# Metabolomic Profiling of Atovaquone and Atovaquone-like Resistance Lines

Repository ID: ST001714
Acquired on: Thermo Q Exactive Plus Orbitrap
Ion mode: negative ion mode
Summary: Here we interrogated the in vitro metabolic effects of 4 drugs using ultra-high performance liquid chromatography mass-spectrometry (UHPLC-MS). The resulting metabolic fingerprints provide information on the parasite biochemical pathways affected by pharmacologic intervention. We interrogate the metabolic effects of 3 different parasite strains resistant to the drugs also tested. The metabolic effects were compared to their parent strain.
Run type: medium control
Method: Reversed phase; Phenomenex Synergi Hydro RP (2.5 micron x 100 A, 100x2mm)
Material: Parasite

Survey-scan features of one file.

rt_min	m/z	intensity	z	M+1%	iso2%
5.19	203.972	1.2e5	-	-	-
5.21	180.066	3.3e5	-	-	-
5.21	218.006	1.9e5	-	-	-
5.21	201.025	1.3e5	-	-	-
5.21	179.014	9.3e4	-	-	-
5.22	291.989	3.7e5	-	-	-
5.22	263.994	3.0e5	-	-	-
5.28	146.061	4.0e5	1	10	-
5.28	159.939	3.4e5	-	-	-
5.28	371.084	2.9e5	1	18	-
5.28	129.092	2.2e5	-	-	-
5.28	365.067	1.5e5	1	16	-
5.28	255.987	1.1e5	-	-	-
5.29	186.052	2.3e5	1	6	-
5.29	346.995	1.9e5	-	-	-
5.29	156.944	1.4e5	-	-	-
5.29	437.144	1.3e5	1	18	-
5.29	303.065	8.5e4	-	-	-
5.29	382.069	8.4e4	-	-	-
5.30	144.045	3.3e5	1	11	-
5.30	201.957	3.0e5	-	-	-
5.31	234.005	1.6e5	-	-	-
5.31	173.984	1.3e5	-	-	-
5.32	271.961	3.3e5	-	-	-
5.32	327.036	3.1e5	-	-	-
5.32	260.975	2.8e5	1	8	-
5.32	236.887	1.8e5	-	-	-
5.33	254.959	3.5e5	-	-	-
5.33	369.938	2.7e5	-	-	-
5.33	434.864	2.6e5	-	-	-
5.33	198.917	2.6e5	-	-	-
5.33	269.923	2.2e5	-	-	-
5.33	467.914	1.9e5	-	-	-
5.33	298.931	1.7e5	-	-	-
5.33	330.870	1.4e5	-	-	-
5.33	251.927	1.3e5	-	-	-
5.33	215.031	1.1e5	-	-	-
5.33	210.910	9.7e4	-	-	-
5.33	159.041	9.5e4	-	-	-
5.34	144.030	3.7e5	1	6	-
5.34	190.965	3.5e5	-	-	-
5.34	532.840	2.6e5	-	-	-
5.34	630.817	1.9e5	-	-	-
5.34	162.041	1.4e5	-	-	-
5.34	194.906	1.3e5	-	-	-
5.34	728.795	1.0e5	-	-	-
5.34	428.847	9.7e4	-	-	-
5.35	608.835	4.8e5	-	-	-
5.35	216.961	4.2e5	-	-	-
5.35	294.871	3.6e5	1	11	-
5.35	242.007	1.3e5	-	-	-
5.35	739.864	1.2e5	-	-	-
5.35	153.001	1.1e5	-	-	-
5.35	215.965	1.1e5	-	-	-
5.35	161.935	1.0e5	-	-	-
5.36	641.886	2.4e5	-	-	-
5.36	543.909	2.3e5	-	-	-
5.36	265.974	2.2e5	-	-	-
5.36	217.853	1.1e5	-	-	-
5.36	461.927	9.1e4	-	-	-
5.37	216.853	5.2e5	-	-	-
5.37	194.966	2.4e5	-	-	-
5.37	363.951	1.2e5	-	-	-
5.38	194.901	2.8e5	-	-	-
5.38	198.892	1.9e5	-	-	-
5.38	541.787	1.3e5	-	-	-
5.39	194.917	3.8e5	-	-	-
5.39	194.993	1.2e5	-	-	-
5.39	176.910	1.2e5	-	-	-
5.39	178.884	1.0e5	-	-	-
5.39	175.025	9.3e4	-	-	-
5.41	194.910	1.4e5	-	-	-
5.42	176.911	1.9e5	-	-	-
5.42	292.870	1.6e5	-	-	-
5.42	122.966	1.6e5	-	-	-
5.42	443.811	1.1e5	-	-	-
5.42	345.834	1.1e5	-	-	-
5.42	176.918	8.9e4	-	-	-
5.43	194.917	4.2e5	-	-	-
5.43	176.056	1.9e5	-	-	-
5.43	639.764	1.5e5	-	-	-
5.44	194.926	2.8e5	-	-	-
5.44	195.001	9.7e4	-	-	-
5.44	194.868	9.6e4	-	-	-
5.44	218.043	9.1e4	-	-	-
5.44	737.741	8.9e4	-	-	-
5.45	118.927	5.3e5	-	-	-
5.45	537.736	3.2e5	-	-	-
5.45	194.994	2.2e5	-	-	-
5.45	177.940	2.0e5	-	-	-
5.45	292.975	2.0e5	-	-	-
5.45	176.953	9.9e4	-	-	-
5.45	101.061	8.9e4	-	-	-
5.46	132.923	2.4e5	-	-	-
5.46	292.872	1.9e5	-	-	-
5.46	176.960	1.8e5	-	-	-
5.46	194.890	1.5e5	-	-	-
5.46	230.007	8.4e4	-	-	-
5.47	194.918	6.8e5	-	-	-
5.47	176.912	1.8e5	-	-	-
5.47	176.957	9.1e4	-	-	-
5.48	292.971	1.7e5	-	-	-
5.48	195.023	1.0e5	-	-	-
5.49	176.959	2.1e5	-	-	-
5.50	194.912	2.4e5	-	-	-
5.50	195.001	1.2e5	-	-	-
5.50	194.914	1.2e5	-	-	-
5.50	134.943	8.9e4	-	-	-
5.51	194.970	2.4e5	-	-	-
5.51	194.896	1.8e5	-	-	-
5.52	194.979	2.5e5	-	-	-
5.53	194.900	2.6e5	-	-	-
5.53	292.972	1.5e5	-	-	-
5.54	194.897	2.7e5	-	-	-
5.54	194.995	2.3e5	-	-	-
5.54	194.559	1.6e5	-	-	-
5.55	194.981	1.6e5	-	-	-
5.55	195.333	8.6e4	-	-	-
5.56	195.003	1.3e5	-	-	-
5.58	194.911	1.9e5	3	30	-
5.58	176.911	1.3e5	-	-	-
5.58	194.906	1.1e5	3	54	-
5.61	101.061	8.9e4	-	-	-
5.62	198.892	1.8e5	-	-	-
5.63	176.959	1.6e5	-	-	-
5.63	194.976	1.5e5	-	-	-
5.63	154.975	8.9e4	-	-	-
5.67	176.912	1.6e5	-	-	-
5.69	292.975	1.5e5	-	-	-
5.76	195.003	9.8e4	-	-	-
5.78	194.906	8.8e4	3	49	-
5.79	190.965	1.2e5	-	-	-
5.81	178.940	6.7e5	-	-	-
5.82	180.087	6.3e5	-	-	-
5.84	194.918	5.7e5	-	-	-
5.84	194.974	5.3e5	-	-	-
5.84	194.981	2.1e5	-	-	-
5.84	194.909	9.3e4	-	-	-
5.85	194.915	1.3e5	-	-	-
5.86	194.896	1.4e5	-	-	-
5.86	194.890	1.1e5	-	-	-
5.87	164.049	9.7e4	-	-	-
5.89	216.928	6.2e5	-	-	-
5.89	194.901	2.6e5	-	-	-
5.89	610.799	1.4e5	-	-	-
5.90	512.822	1.9e5	-	-	-
5.90	260.059	1.0e5	-	-	-
5.90	263.045	9.1e4	-	-	-
5.91	180.087	6.1e5	-	-	-
5.91	165.069	2.2e5	1	14	-
5.92	329.150	6.6e5	1	17	-
5.92	194.918	4.3e5	-	-	-
5.92	256.119	9.3e4	-	-	-
5.93	166.078	2.7e5	-	-	-
5.94	194.900	2.1e5	-	-	-
5.94	164.056	1.3e5	-	-	-
5.99	201.957	1.3e5	-	-	-
6.00	292.870	1.1e5	-	-	-
6.01	195.002	1.1e5	-	-	-
6.02	194.976	1.3e5	-	-	-
6.03	194.901	2.4e5	-	-	-
6.03	176.911	1.0e5	-	-	-
6.04	96.986	4.9e5	-	-	-
6.04	96.834	2.9e5	-	-	-
6.04	96.950	2.0e5	-	-	-
6.04	96.988	1.7e5	-	-	-
6.04	194.982	1.1e5	-	-	-
6.05	96.942	1.3e5	-	-	-
6.05	161.935	9.7e4	-	-	-
6.06	96.952	4.7e5	-	-	-
6.06	96.950	2.6e5	-	-	-
6.06	96.996	1.7e5	-	-	-
6.06	97.059	1.3e5	-	-	-
6.06	198.899	9.7e4	-	-	-
6.06	116.921	8.6e4	-	-	-
6.08	96.982	5.8e5	-	-	-
6.08	96.952	4.6e5	-	-	-
6.08	96.957	3.1e5	-	-	-
6.08	96.957	2.9e5	-	-	-
6.08	194.900	2.7e5	-	-	-
6.08	194.980	2.0e5	-	-	-
6.08	191.073	9.3e4	-	-	-
6.08	198.917	9.1e4	-	-	-
6.09	178.940	6.7e5	-	-	-
6.09	96.960	4.3e5	-	-	-
6.09	96.989	2.8e5	-	-	-
6.09	194.994	1.5e5	-	-	-
6.09	176.960	1.2e5	-	-	-
6.10	139.980	3.0e5	-	-	-
6.10	115.076	2.0e5	-	-	-
6.10	89.024	1.9e5	-	-	-
6.10	194.922	1.4e5	-	-	-
6.10	292.975	1.4e5	-	-	-
6.10	198.899	9.6e4	-	-	-
6.10	116.921	9.4e4	-	-	-
6.10	96.834	3.0e5	-	-	-
6.10	96.958	2.9e5	-	-	-
6.10	176.914	8.5e4	-	-	-
6.11	96.952	5.3e5	-	-	-
6.11	96.986	2.9e5	-	-	-
6.11	292.872	1.4e5	-	-	-
6.11	99.926	8.5e4	-	-	-
6.12	194.918	4.4e5	-	-	-
6.12	176.912	1.5e5	-	-	-
6.13	96.986	5.9e5	-	-	-
6.14	96.980	4.6e5	-	-	-
6.14	96.989	2.4e5	-	-	-
6.15	194.901	2.8e5	-	-	-
6.16	194.973	3.1e5	-	-	-
6.16	96.997	1.5e5	-	-	-
6.17	97.073	1.0e5	-	-	-
6.18	96.957	5.1e5	-	-	-
6.18	88.048	2.8e5	-	-	-
6.18	155.002	1.6e5	-	-	-
6.18	194.911	1.5e5	-	-	-
6.19	443.811	8.4e4	-	-	-
6.20	96.952	4.8e5	-	-	-
6.20	96.950	1.9e5	-	-	-
6.20	96.956	1.9e5	-	-	-
6.21	194.974	4.7e5	-	-	-
6.21	194.901	3.0e5	-	-	-
6.21	96.942	1.7e5	-	-	-
6.21	176.959	1.7e5	-	-	-
6.21	96.995	1.4e5	-	-	-
6.22	141.017	4.9e5	-	-	-
6.22	159.939	2.1e5	-	-	-
6.22	190.965	1.6e5	-	-	-
6.23	96.953	4.1e5	-	-	-
6.25	96.942	2.4e5	-	-	-
6.25	96.988	1.5e5	-	-	-
6.26	96.987	4.7e5	-	-	-
6.26	96.952	1.9e5	-	-	-
6.27	115.921	6.5e5	-	-	-
6.27	214.181	1.1e5	-	-	-
6.28	96.952	4.9e5	-	-	-
6.28	96.989	2.9e5	-	-	-
6.28	96.950	2.8e5	-	-	-
6.28	254.913	1.5e5	-	-	-
6.28	176.912	1.3e5	-	-	-
6.28	143.071	9.5e4	-	-	-
6.28	292.976	8.5e4	-	-	-
6.29	96.981	4.7e5	-	-	-
6.29	194.919	4.2e5	-	-	-
6.29	96.997	1.8e5	-	-	-
6.29	144.103	1.5e5	-	-	-
6.29	292.872	1.4e5	-	-	-
6.30	96.986	4.7e5	-	-	-
6.30	706.812	2.7e5	-	-	-
6.30	194.927	2.7e5	-	-	-
6.30	194.980	1.6e5	-	-	-
6.30	194.896	1.0e5	-	-	-
6.30	292.887	9.4e4	-	-	-
6.31	96.953	2.6e5	-	-	-
6.31	96.996	1.7e5	-	-	-
6.31	176.959	9.8e4	-	-	-
6.31	624.800	1.9e5	-	-	-
6.31	220.943	9.8e4	-	-	-
6.33	152.064	9.8e4	-	-	-
6.34	757.919	3.0e5	-	-	-
6.34	542.796	1.0e5	-	-	-
6.34	176.920	9.8e4	-	-	-
6.35	96.989	2.8e5	-	-	-
6.35	96.950	2.6e5	-	-	-
6.35	96.955	1.9e5	-	-	-
6.35	97.059	1.8e5	-	-	-
6.35	198.918	1.7e5	-	-	-
6.35	195.001	1.0e5	-	-	-
6.36	160.935	6.7e5	-	-	-
6.36	194.974	4.2e5	-	-	-
6.36	96.954	2.1e5	-	-	-
6.36	292.974	1.5e5	-	-	-
6.36	176.960	1.4e5	-	-	-
6.37	194.996	1.4e5	-	-	-
6.37	116.921	1.2e5	-	-	-
6.38	96.952	4.1e5	-	-	-
6.38	89.024	1.8e5	-	-	-
6.38	149.061	1.0e5	-	-	-
6.39	96.989	3.0e5	-	-	-
6.39	194.900	2.9e5	-	-	-
6.39	96.943	2.0e5	-	-	-
6.39	194.922	1.5e5	-	-	-
6.40	96.952	1.9e5	-	-	-
6.40	158.118	9.7e4	-	-	-
6.41	141.017	5.6e5	-	-	-
6.41	157.123	4.6e5	1	17	-
6.42	178.972	5.1e5	-	-	-
6.42	96.834	3.6e5	-	-	-
6.42	96.950	3.4e5	-	-	-
6.42	195.002	9.3e4	-	-	-
6.43	197.894	6.7e5	-	-	-
6.43	96.953	4.0e5	-	-	-
6.44	96.952	4.3e5	-	-	-
6.44	96.986	4.1e5	-	-	-
6.44	496.862	2.6e5	-	-	-
6.44	158.939	1.7e5	-	-	-
6.45	96.959	3.7e5	-	-	-
6.45	96.942	1.8e5	-	-	-
6.46	194.994	1.8e5	-	-	-
6.46	397.889	9.1e4	-	-	-
6.47	96.987	4.6e5	-	-	-
6.47	96.957	3.9e5	-	-	-
6.47	194.901	2.8e5	-	-	-
6.47	96.949	2.4e5	-	-	-
6.47	194.910	1.5e5	-	-	-
6.48	96.983	2.2e5	-	-	-
6.49	444.819	8.6e4	-	-	-
6.50	96.989	3.1e5	-	-	-
6.50	96.996	1.8e5	-	-	-
6.51	96.989	1.9e5	-	-	-
6.51	194.976	1.9e5	-	-	-
6.51	176.912	1.6e5	-	-	-
6.51	495.866	8.5e4	-	-	-
6.52	96.986	3.9e5	-	-	-
6.52	162.077	3.3e5	-	-	-
6.52	198.893	2.0e5	-	-	-
6.52	178.884	1.2e5	-	-	-
6.53	114.934	3.7e5	-	-	-
6.53	97.073	1.2e5	-	-	-
6.53	194.911	1.1e5	-	-	-
6.53	96.865	8.4e4	-	-	-
6.55	96.986	3.6e5	-	-	-
6.55	96.981	3.4e5	-	-	-
6.55	148.061	2.1e5	-	-	-
6.56	115.040	1.3e5	-	-	-
6.57	194.918	5.3e5	-	-	-
6.57	96.942	1.9e5	-	-	-
6.58	96.987	6.6e5	-	-	-
6.58	194.901	2.6e5	-	-	-
6.58	194.995	2.4e5	-	-	-
6.58	97.105	2.3e5	-	-	-
6.60	96.989	2.2e5	-	-	-
6.61	96.952	5.1e5	-	-	-
6.62	96.986	4.9e5	-	-	-
6.62	96.834	3.8e5	-	-	-
6.63	96.942	1.6e5	-	-	-
6.63	131.944	1.1e5	-	-	-
6.63	176.913	8.5e4	-	-	-
6.64	96.950	2.9e5	-	-	-
6.64	194.901	2.9e5	-	-	-
6.64	194.994	2.3e5	-	-	-
6.64	194.978	1.5e5	-	-	-
6.64	194.889	1.1e5	-	-	-
6.65	96.987	6.2e5	-	-	-
6.65	292.887	1.3e5	-	-	-
6.67	96.989	3.8e5	-	-	-
6.67	195.000	1.3e5	-	-	-
6.68	96.952	5.8e5	-	-	-
6.68	194.911	1.7e5	-	-	-
6.69	200.097	6.5e5	-	-	-
6.69	194.974	6.4e5	-	-	-
6.69	96.957	5.6e5	-	-	-
6.69	112.985	1.3e5	-	-	-
6.69	194.985	1.1e5	-	-	-
6.69	292.985	9.3e4	-	-	-
6.69	292.878	8.9e4	-	-	-
6.70	96.834	4.8e5	-	-	-
6.70	96.955	2.4e5	-	-	-
6.70	292.973	2.1e5	-	-	-
6.71	194.973	6.3e5	-	-	-
6.71	716.006	2.1e5	-	-	-
6.71	176.959	1.6e5	-	-	-
6.71	129.056	1.1e5	-	-	-
6.72	96.953	5.2e5	-	-	-
6.72	96.943	2.5e5	-	-	-
6.72	176.911	1.5e5	-	-	-
6.72	526.823	1.3e5	-	-	-
6.74	96.952	6.7e5	-	-	-
6.76	292.871	2.3e5	-	-	-
6.77	96.986	6.0e5	-	-	-
6.77	96.990	3.2e5	-	-	-
6.77	96.943	2.7e5	-	-	-
6.77	176.912	1.9e5	-	-	-
6.78	96.982	5.2e5	-	-	-
6.78	96.956	3.9e5	-	-	-
6.78	391.904	2.2e5	-	-	-
6.79	96.981	5.6e5	-	-	-
6.79	96.952	3.9e5	-	-	-
6.80	235.072	4.3e5	-	-	-
6.81	96.834	5.5e5	-	-	-
6.81	96.950	4.4e5	-	-	-
6.81	195.002	1.2e5	-	-	-
6.82	333.049	4.8e5	-	-	-
6.83	136.891	4.7e5	-	-	-
6.84	96.996	3.1e5	-	-	-
6.84	195.334	1.1e5	-	-	-
6.85	96.834	6.8e5	-	-	-
6.85	97.106	3.1e5	-	-	-
6.85	194.911	2.6e5	-	-	-
6.85	292.873	2.4e5	-	-	-
6.85	194.559	2.3e5	-	-	-
6.86	96.943	3.1e5	-	-	-
6.86	194.979	2.3e5	-	-	-
6.86	194.907	1.4e5	-	-	-
6.86	292.859	8.4e4	-	-	-
6.87	96.955	3.6e5	-	-	-
6.88	96.986	6.2e5	-	-	-
6.89	96.952	4.2e5	-	-	-
6.89	96.989	4.1e5	-	-	-
6.89	171.831	1.1e5	-	-	-
6.89	532.841	9.1e4	-	-	-
